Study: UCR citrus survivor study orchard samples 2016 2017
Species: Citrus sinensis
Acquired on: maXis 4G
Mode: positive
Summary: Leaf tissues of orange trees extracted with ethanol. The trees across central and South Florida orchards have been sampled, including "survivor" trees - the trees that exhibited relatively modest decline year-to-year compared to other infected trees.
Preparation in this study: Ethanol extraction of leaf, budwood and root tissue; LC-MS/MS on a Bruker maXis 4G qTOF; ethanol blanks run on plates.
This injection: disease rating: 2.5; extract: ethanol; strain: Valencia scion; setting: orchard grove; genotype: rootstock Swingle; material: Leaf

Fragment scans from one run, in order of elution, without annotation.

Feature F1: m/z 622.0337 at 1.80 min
	235.105 [51]
	259.092 [65]
	273.014 [42]
	289.941 [57]
	317.064 [70]
	332.031 [43]
	351.966 [61]
	387.029 [54]
	393.981 [45]
	474.100 [43]
	539.996 [115]
	595.174 [43]
	619.152 [116]
	622.031 [1000]

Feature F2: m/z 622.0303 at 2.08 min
	85.030 [60]
	226.008 [67]
	285.952 [62]
	301.070 [174]
	313.071 [81]
	331.948 [80]
	343.079 [131]
	355.087 [63]
	371.975 [67]
	393.969 [81]
	413.956 [60]
	540.001 [109]
	558.004 [68]
	622.027 [1000]

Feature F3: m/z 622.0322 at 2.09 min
	229.922 [61]
	247.931 [94]
	265.094 [50]
	301.069 [145]
	313.074 [144]
	325.059 [73]
	331.946 [56]
	343.077 [151]
	367.077 [115]
	409.094 [88]
	463.122 [68]
	558.018 [58]
	607.164 [54]
	622.027 [1000]

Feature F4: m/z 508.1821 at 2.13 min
	145.030 [120]
	177.055 [135]
	188.071 [301]
	189.079 [130]
	207.064 [123]
	210.090 [151]
	242.116 [1000]
	243.116 [123]
	251.062 [123]
	260.130 [268]
	281.078 [383]
	326.138 [117]
	337.117 [99]
	508.187 [500]

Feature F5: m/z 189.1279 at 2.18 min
	86.952 [107]
	97.029 [63]
	113.963 [72]
	119.087 [63]
	129.090 [75]
	130.076 [113]
	134.069 [103]
	145.067 [141]
	145.100 [75]
	159.078 [72]
	171.100 [182]
	174.110 [91]
	181.947 [78]
	189.130 [1000]

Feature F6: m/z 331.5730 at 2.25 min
	99.044 [102]
	121.020 [106]
	133.043 [129]
	139.075 [133]
	149.059 [698]
	187.964 [102]
	203.921 [102]
	245.045 [122]
	253.022 [184]
	279.066 [110]
	301.016 [149]
	316.043 [122]
	319.048 [1000]
	330.055 [173]

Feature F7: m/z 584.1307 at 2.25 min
	283.063 [215]
	284.063 [167]
	313.072 [454]
	369.031 [189]
	387.038 [488]
	399.034 [234]
	405.049 [291]
	437.080 [427]
	455.095 [748]
	489.074 [187]
	501.071 [184]
	518.108 [251]
	518.608 [167]
	584.130 [1000]

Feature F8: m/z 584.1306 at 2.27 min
	313.069 [508]
	314.078 [182]
	337.067 [249]
	369.029 [183]
	387.043 [285]
	405.049 [508]
	417.037 [182]
	433.112 [161]
	437.078 [203]
	455.096 [931]
	456.099 [223]
	518.112 [156]
	565.157 [161]
	584.127 [1000]

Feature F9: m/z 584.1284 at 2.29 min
	137.061 [135]
	313.070 [425]
	314.073 [217]
	365.061 [241]
	379.074 [157]
	387.033 [193]
	405.047 [259]
	415.104 [145]
	433.112 [160]
	455.102 [280]
	467.084 [145]
	518.110 [265]
	565.153 [202]
	584.130 [1000]

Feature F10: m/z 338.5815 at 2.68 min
	84.082 [75]
	109.029 [75]
	151.110 [75]
	177.004 [187]
	224.978 [75]
	225.083 [75]
	253.040 [84]
	263.104 [106]
	271.063 [1000]
	272.072 [114]
	291.847 [87]
	303.026 [109]
	309.068 [114]
	318.067 [87]

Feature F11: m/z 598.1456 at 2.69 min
	177.058 [182]
	271.059 [1000]
	293.039 [281]
	303.087 [401]
	304.094 [174]
	327.020 [397]
	331.096 [240]
	337.100 [876]
	338.107 [244]
	345.027 [512]
	363.036 [194]
	433.121 [240]
	465.180 [194]
	471.054 [178]

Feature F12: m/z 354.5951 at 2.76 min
	177.055 [246]
	201.066 [114]
	216.983 [100]
	234.992 [111]
	261.069 [168]
	301.087 [125]
	303.042 [236]
	303.085 [561]
	323.958 [136]
	325.079 [525]
	326.084 [168]
	334.081 [111]
	335.091 [118]
	343.085 [1000]
